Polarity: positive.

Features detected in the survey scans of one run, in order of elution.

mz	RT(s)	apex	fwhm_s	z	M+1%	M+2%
190.972	791	3.2e1	4	-	-	-
141.920	792	4.0e1	17	-	-	-
141.958	793	4.0e1	6	-	-	-
468.375	794	4.5e1	8	-	-	-
182.961	794	7.6e1	5	-	-	-
190.976	794	3.6e1	6	-	-	-
570.445	795	5.2e1	22	-	-	-
512.400	795	4.7e1	9	-	-	-
614.467	795	4.3e1	11	-	-	-
149.021	795	3.8e1	4	-	-	-
103.504	795	6.5e1	243	-	-	-
498.391	795	3.5e1	7	-	-	-
440.347	796	5.5e1	8	-	-	-
410.352	796	5.2e1	5	-	-	-
125.957	796	3.7e1	10	-	-	-
528.397	796	5.5e1	18	-	-	-
186.969	797	5.6e1	9	-	-	-
542.415	797	3.2e1	9	-	-	-
102.506	798	1.1e2	243	-	-	-
141.979	798	5.0e1	6	-	-	-
556.427	799	3.8e1	5	-	-	-
454.369	799	3.2e1	6	-	-	-
468.365	799	4.0e1	5	-	-	-
335.273	799	3.4e1	8	-	-	-
482.392	800	4.1e1	9	-	-	-
526.419	800	4.5e1	4	-	-	-
143.957	801	5.6e1	15	-	-	-
157.997	801	4.8e1	8	-	-	-
158.964	801	4.3e1	6	-	-	-
528.405	801	5.1e1	7	-	-	-
410.347	802	5.2e1	9	-	-	-
482.383	803	3.7e1	6	-	-	-
141.952	804	3.8e1	8	-	-	-
125.960	804	3.3e1	6	-	-	-
190.979	804	3.3e1	5	-	-	-
658.495	805	4.0e1	15	-	-	-
396.327	805	3.7e1	4	-	-	-
182.957	805	8.5e1	29	-	-	-
223.985	805	4.5e1	44	-	-	-
423.339	805	3.3e1	5	-	-	-
